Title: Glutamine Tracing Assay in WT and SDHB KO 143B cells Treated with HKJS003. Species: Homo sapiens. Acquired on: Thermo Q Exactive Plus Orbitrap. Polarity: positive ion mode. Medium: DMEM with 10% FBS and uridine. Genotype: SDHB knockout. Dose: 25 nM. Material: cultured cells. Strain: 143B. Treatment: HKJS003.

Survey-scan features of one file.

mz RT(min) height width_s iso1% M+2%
222.116 10.96 7.5e4 49 - -
523.972 10.96 7.0e4 15 - -
168.102 10.96 3.6e4 99 - -
310.009 10.96 3.4e4 6 - -
184.133 10.96 3.4e4 28 - -
139.076 10.96 3.2e4 7 - -
163.123 10.96 2.9e4 19 - -
528.942 10.98 8.5e4 15 - -
118.091 10.98 5.0e4 51 - -
130.164 10.98 4.9e4 31 - -
536.374 10.98 3.3e4 33 - -
155.107 10.98 2.9e4 10 - -
74.118 10.98 2.9e4 36 - -
300.202 10.98 2.7e4 25 - -
149.082 10.98 2.6e4 28 - -
260.044 11.01 3.9e4 13 - -
258.207 11.01 3.0e4 26 - -
175.090 11.01 2.5e4 17 - -
152.100 11.01 2.4e4 13 - -
331.007 11.03 9.0e4 15 - -
165.102 11.03 2.5e4 16 - -
241.012 11.05 8.5e4 16 - -
335.021 11.05 7.6e4 16 - -
297.057 11.05 7.2e4 12 - -
289.981 11.05 6.5e4 17 - -
394.353 11.05 6.0e4 74 - -
301.070 11.05 6.0e4 10 - -
118.082 11.05 5.8e4 142 - -
552.018 11.05 5.2e4 20 - -
375.224 11.05 4.2e4 7 - -
130.155 11.05 3.7e4 7 - -
570.458 11.05 3.5e4 13 - -
337.016 11.05 3.3e4 12 - -
236.998 11.08 9.6e4 16 - -
293.994 11.08 6.1e4 12 - -
137.065 11.08 3.8e4 33 - -
298.187 11.08 3.6e4 9 - -
128.082 11.08 3.5e4 20 - -
132.166 11.08 3.2e4 19 - -
130.154 11.10 4.6e4 206 - -
708.512 11.10 3.2e4 31 - -
84.064 11.10 3.0e4 33 - -
238.228 11.10 2.6e4 10 - -
345.080 11.13 1.3e5 60 - -
250.051 11.13 3.1e4 12 - -
168.978 11.13 3.0e4 51 - -
358.234 11.13 3.0e4 32 - -
393.206 11.13 2.2e4 10 - -
362.985 11.15 2.6e5 23 - -
341.003 11.15 8.9e4 23 - -
386.061 11.15 7.0e4 17 - -
400.970 11.15 6.8e4 23 - -
160.153 11.15 3.4e4 10 - -
213.094 11.15 3.1e4 13 - -
160.133 11.15 2.3e4 9 - -
322.993 11.18 1.5e5 16 - -
116.053 11.18 3.6e4 35 - -
313.176 11.18 3.5e4 52 - -
97.085 11.18 3.3e4 15 - -
149.096 11.18 2.9e4 35 - -
384.967 11.20 1.6e5 26 - -
91.055 11.20 6.8e4 70 - -
257.153 11.20 3.2e4 36 - -
220.170 11.20 2.8e4 19 - -
484.990 11.22 2.8e5 16 14 -
483.992 11.22 1.0e5 16 - -
440.963 11.22 5.1e4 22 - -
310.087 11.22 3.3e4 19 - -
259.191 11.22 2.8e4 13 - -
212.085 11.25 3.2e4 74 - -
107.086 11.25 3.1e4 17 - -
400.941 11.25 3.1e4 22 - -
167.082 11.25 2.7e4 28 - -
420.332 11.25 2.5e4 25 - -
164.128 11.27 4.2e4 29 - -
183.169 11.27 3.8e4 106 - -
200.165 11.27 3.5e4 97 - -
142.142 11.27 2.4e4 26 - -
109.065 11.27 2.3e4 15 - -
346.077 11.30 7.8e4 65 - -
506.973 11.30 5.9e4 13 - -
406.949 11.30 5.2e4 30 - -
87.056 11.30 4.1e4 115 - -
180.138 11.30 3.1e4 20 - -
422.952 11.30 3.0e4 15 - -
183.102 11.30 2.8e4 33 - -
117.068 11.30 2.7e4 19 - -
196.126 11.30 2.7e4 22 - -
686.202 11.32 4.2e4 89 - -
133.080 11.32 4.0e4 71 - -
333.300 11.32 3.5e4 67 - -
232.170 11.32 3.5e4 96 - -
122.081 11.32 2.5e4 10 - -
166.046 11.35 3.6e4 22 - -
138.103 11.35 3.3e4 39 - -
222.149 11.35 3.0e4 33 - -
87.045 11.35 2.7e4 15 - -
200.013 11.35 2.3e4 12 - -
141.984 11.35 2.1e4 7 - -
233.655 11.37 3.6e4 17 - -
344.185 11.37 3.3e4 13 - -
227.201 11.37 3.0e4 42 - -
161.096 11.37 2.9e4 28 - -
171.157 11.37 2.6e4 36 - -
170.154 11.37 2.4e4 17 - -
96.064 11.37 2.2e4 20 - -
177.087 11.39 1.5e5 17 - -
134.094 11.39 4.9e4 22 - -
117.068 11.39 3.5e4 19 - -
72.045 11.39 3.2e4 119 - -
167.093 11.39 3.0e4 10 - -
272.186 11.39 2.9e4 45 - -
248.237 11.39 2.6e4 12 - -
340.063 11.42 1.5e5 64 - -
131.086 11.42 9.3e4 163 - -
155.079 11.42 7.3e4 17 - -
177.061 11.42 5.3e4 19 - -
157.097 11.42 4.7e4 139 - -
196.133 11.42 3.2e4 22 - -
172.146 11.42 2.5e4 12 - -
160.133 11.42 2.4e4 13 - -
180.067 11.42 2.2e4 12 - -
376.042 11.44 4.6e4 42 - -
220.647 11.44 3.5e4 10 - -
400.244 11.44 2.7e4 41 - -
123.092 11.44 2.7e4 16 - -
220.170 11.44 2.7e4 9 - -
200.201 11.44 2.5e4 20 - -
134.101 11.47 1.6e5 17 - -
135.081 11.47 3.8e4 84 - -
158.081 11.47 3.4e4 38 - -
105.070 11.47 2.3e4 10 - -
74.095 11.49 1.2e5 6 - -
178.159 11.49 3.4e4 20 - -
560.471 11.49 3.3e4 30 - -
155.107 11.49 3.0e4 44 - -
200.128 11.49 2.7e4 10 - -
399.034 11.51 1.2e5 32 - -
379.047 11.51 6.8e4 48 - -
341.060 11.51 4.0e4 39 - -
165.102 11.51 3.4e4 20 - -
220.206 11.51 3.0e4 13 - -
211.133 11.51 2.9e4 7 - -
175.090 11.51 2.7e4 7 - -
130.155 11.54 3.2e4 12 - -
446.084 11.54 3.1e4 10 - -
127.076 11.54 2.2e4 17 - -
146.980 11.56 1.6e5 216 - -
424.102 11.56 8.5e4 12 - -
362.045 11.56 4.4e4 33 - -
114.055 11.56 3.4e4 65 - -
131.156 11.56 3.1e4 55 - -
210.113 11.56 2.7e4 19 - -
242.993 11.56 2.4e4 32 - -
343.073 11.56 2.3e4 10 - -
135.061 11.56 2.2e4 7 - -
377.052 11.59 4.0e5 58 - -
373.032 11.59 1.1e5 39 - -
237.185 11.59 3.3e4 51 - -
279.102 11.59 3.3e4 19 - -
137.059 11.59 3.0e4 48 - -
421.016 11.59 2.7e4 12 - -
185.630 11.61 3.6e4 20 - -
121.101 11.61 3.4e4 17 - -
97.085 11.61 2.9e4 17 - -
367.062 11.61 2.9e4 30 - -
399.145 11.61 2.7e4 22 - -
300.202 11.61 2.5e4 13 - -
404.008 11.64 1.5e5 35 - -
409.024 11.64 1.1e5 46 - -
370.253 11.64 1.1e5 19 - -
118.091 11.64 5.8e4 86 - -
130.164 11.64 4.8e4 61 - -
380.045 11.64 4.6e4 49 - -
431.006 11.64 3.3e4 32 - -
167.118 11.64 3.1e4 33 - -
440.996 11.64 2.8e4 15 - -
212.106 11.64 2.6e4 12 - -
131.165 11.64 2.2e4 13 - -
378.049 11.66 2.5e5 54 - -
394.017 11.66 1.5e5 36 - -
189.135 11.66 8.7e4 17 - -
410.021 11.66 8.3e4 35 - -
374.030 11.66 8.0e4 49 - -
375.046 11.66 6.8e4 51 - -
415.999 11.66 3.3e4 15 - -
213.094 11.66 2.0e4 13 - -
185.129 11.68 2.3e5 19 - -
400.031 11.68 7.0e4 30 - -
183.110 11.68 5.6e4 23 - -
614.484 11.68 2.8e4 17 - -
105.050 11.68 2.4e4 9 - -
205.086 11.71 3.7e4 84 - -
163.076 11.71 3.5e4 123 - -
206.154 11.71 3.4e4 29 - -
435.980 11.71 3.3e4 22 - -
198.113 11.71 3.0e4 26 - -
117.068 11.71 2.9e4 7 - -
153.084 11.71 2.8e4 12 - -
313.322 11.71 2.5e4 28 - -
284.889 11.71 2.3e4 10 - -
216.123 11.71 2.0e4 12 - -
156.133 11.73 3.2e4 44 - -
205.119 11.73 3.0e4 12 - -
411.020 11.73 2.9e4 19 - -
160.133 11.76 3.4e4 28 - -
123.092 11.76 3.0e4 13 - -
118.082 11.78 5.1e4 9 - -
182.118 11.78 3.8e4 9 - -
241.216 11.78 3.3e4 48 - -
176.070 11.78 3.3e4 16 - -
420.332 11.78 3.0e4 9 - -
180.045 11.78 2.4e4 17 - -
143.082 11.80 5.4e4 212 - -
166.046 11.80 3.3e4 13 - -
130.155 11.80 3.2e4 9 - -
161.096 11.80 3.0e4 29 - -
138.103 11.80 2.9e4 42 - -
333.300 11.80 2.3e4 22 - -
194.154 11.80 2.3e4 13 - -
425.990 11.83 3.9e4 44 - -
175.090 11.83 3.0e4 35 - -
405.010 11.85 1.9e5 15 - -
603.024 11.85 1.3e5 12 - -
357.250 11.85 1.2e5 23 - -
626.099 11.85 9.7e4 13 - -
422.036 11.85 6.6e4 12 - -
91.055 11.85 5.9e4 23 - -
581.042 11.85 3.8e4 9 - -
524.996 11.85 3.8e4 19 - -
175.144 11.85 3.5e4 15 - -
221.017 11.85 3.4e4 46 - -
258.206 11.85 3.3e4 30 - -
429.279 11.85 3.1e4 39 - -
152.100 11.85 2.9e4 33 - -
598.069 11.88 1.5e5 15 31 -
625.006 11.88 7.3e4 12 - -
523.998 11.88 6.4e4 23 - -
526.989 11.88 5.2e4 23 - -
118.082 11.88 4.7e4 35 - -
184.133 11.88 3.2e4 26 - -
127.123 11.88 3.2e4 33 - -
257.153 11.88 2.8e4 16 - -
285.200 11.88 2.1e4 10 - -
174.113 11.90 3.6e4 74 - -
197.154 11.90 3.4e4 41 - -
135.061 11.90 2.3e4 19 - -
227.201 11.93 3.1e4 10 - -
610.184 11.93 3.1e4 28 - -
237.185 11.93 3.0e4 15 - -
255.232 11.93 2.9e4 20 - -
220.206 11.93 2.5e4 28 - -
222.149 11.93 2.4e4 17 - -
172.146 11.95 3.2e4 30 - -
183.138 11.95 2.4e4 13 - -
300.892 11.97 5.0e4 64 - -
527.987 11.97 4.0e4 17 - -
213.639 11.97 3.0e4 10 - -
166.098 11.97 2.2e4 15 - -
74.095 12.00 1.4e5 19 - -
144.928 12.00 9.8e4 51 - -
201.973 12.00 5.9e4 52 - -
186.912 12.00 4.5e4 51 - -
188.129 12.00 4.2e4 86 - -
192.102 12.00 3.6e4 29 - -
74.103 12.00 3.1e4 13 - -
142.159 12.00 2.8e4 9 - -
210.113 12.00 2.8e4 15 - -
243.158 12.02 1.0e5 17 - -
82.014 12.02 3.6e4 84 - -
157.994 12.02 3.1e4 33 - -
171.157 12.02 2.6e4 23 - -
105.070 12.02 2.5e4 35 - -
164.930 12.05 2.5e5 57 - -
218.984 12.05 3.0e4 60 - -
117.111 12.05 2.5e4 9 - -
211.133 12.05 2.4e4 10 - -
238.228 12.05 2.4e4 12 - -
236.957 12.07 7.2e4 38 - -
242.907 12.07 4.9e4 48 - -
165.102 12.07 3.2e4 20 - -
129.055 12.07 2.9e4 48 - -
108.081 12.10 4.4e4 151 - -
223.955 12.10 4.2e4 52 - -
354.036 12.10 2.9e4 28 - -
84.064 12.10 2.9e4 19 - -
258.939 12.10 2.6e4 42 - -
180.904 12.12 6.3e4 45 - -
244.191 12.12 4.2e4 48 - -
184.133 12.12 3.3e4 6 - -
111.044 12.12 2.5e4 10 - -
289.274 12.12 2.4e4 16 - -
128.954 12.14 3.8e5 49 - -
220.926 12.14 1.6e5 64 - -
120.973 12.14 3.9e4 39 - -
192.175 12.14 3.8e4 29 - -
141.066 12.14 2.8e4 16 - -
560.471 12.14 2.3e4 13 - -
325.161 12.17 3.6e4 19 - -
186.944 12.17 3.4e4 29 - -
132.166 12.17 2.9e4 42 - -
91.071 12.17 2.9e4 15 - -
172.112 12.17 2.8e4 25 - -
284.889 12.17 2.4e4 17 - -
304.176 12.17 2.2e4 15 - -
262.907 12.19 8.8e4 71 - -
149.060 12.19 4.0e4 64 - -
536.374 12.19 3.8e4 51 - -
197.017 12.19 3.7e4 17 - -
117.139 12.19 3.7e4 84 - -
280.984 12.19 3.3e4 20 - -
142.098 12.19 3.0e4 29 - -
176.070 12.19 2.8e4 13 - -
236.899 12.19 2.7e4 14 - -
162.907 12.19 2.7e4 17 - -
222.921 12.19 2.6e4 7 - -
122.081 12.19 2.5e4 25 - -
178.159 12.19 2.5e4 9 - -
154.990 12.19 2.2e4 10 - -
151.035 12.22 7.5e4 86 - -
487.214 12.22 6.2e4 19 - -
152.082 12.22 4.4e4 78 - -
223.169 12.22 4.1e4 206 - -
220.133 12.22 3.9e4 116 - -
216.123 12.22 2.5e4 12 - -
202.144 12.24 4.1e4 99 - -
272.222 12.24 2.6e4 23 - -
138.074 12.26 3.0e5 6 - -
170.118 12.26 5.0e4 176 - -
106.087 12.26 4.1e4 126 - -
182.118 12.26 3.2e4 28 - -
201.160 12.26 2.7e4 17 - -
125.096 12.26 2.6e4 20 - -
170.154 12.26 2.5e4 22 - -
161.079 12.26 2.5e4 13 - -
177.102 12.29 4.6e4 52 - -
141.984 12.29 3.7e4 44 - -
133.080 12.29 2.9e4 17 - -
75.102 12.29 2.5e4 13 - -
313.176 12.31 2.8e4 6 - -
158.081 12.31 2.7e4 29 - -
160.076 12.34 2.2e5 48 - -
311.036 12.34 8.5e4 17 - -
147.105 12.34 5.4e4 17 - -
258.207 12.34 4.0e4 13 - -
97.085 12.34 3.5e4 165 - -
149.096 12.34 3.4e4 65 - -
94.046 12.34 3.0e4 17 - -
231.069 12.36 1.2e5 32 - -
275.208 12.36 1.2e5 22 - -
203.223 12.36 1.1e5 19 - -
289.054 12.36 7.6e4 29 - -
91.055 12.36 6.6e4 19 - -
207.051 12.36 5.1e4 20 - -
130.082 12.36 4.9e4 9 - -
120.091 12.36 4.4e4 118 - -
251.185 12.36 4.3e4 97 - -
570.458 12.36 3.4e4 73 - -
212.085 12.36 3.3e4 45 - -
123.117 12.36 3.2e4 36 - -
166.046 12.36 3.2e4 29 - -
249.067 12.36 3.0e4 7 - -
235.081 12.36 2.9e4 17 - -
250.051 12.38 1.3e5 30 - -
355.155 12.38 1.1e5 29 - -
131.086 12.38 9.1e4 10 - -
209.075 12.38 7.0e4 26 - -
349.138 12.38 5.4e4 12 - -
315.188 12.38 5.4e4 9 - -
363.047 12.38 4.4e4 14 - -
337.170 12.38 4.3e4 12 - -
413.165 12.38 4.0e4 13 - -
97.065 12.38 3.9e4 128 - -
97.040 12.38 3.9e4 136 - -
101.060 12.38 3.9e4 126 - -
293.219 12.41 8.2e4 13 - -
359.164 12.41 6.7e4 13 - -
210.109 12.41 6.5e4 26 - -
251.135 12.41 6.5e4 25 - -
267.059 12.41 5.0e4 27 - -
91.095 12.41 4.8e4 191 - -
219.190 12.41 4.4e4 14 - -
107.967 12.41 3.6e4 29 - -
194.154 12.41 3.1e4 30 - -
251.160 12.43 1.7e5 16 - -
399.145 12.43 4.4e4 22 - -
145.097 12.43 4.0e4 161 - -
116.053 12.43 4.0e4 67 - -
322.992 12.43 3.8e4 19 - -
244.059 12.46 7.0e4 20 - -
303.214 12.46 6.6e4 32 - -
354.086 12.46 4.3e4 12 - -
85.065 12.46 3.2e4 17 - -
148.110 12.48 1.4e5 19 - -
349.076 12.48 9.5e4 13 - -
468.183 12.48 7.5e4 12 - -
82.066 12.48 6.1e4 25 - -
186.124 12.48 5.1e4 43 - -
382.015 12.48 4.7e4 12 - -
173.129 12.48 4.7e4 19 - -
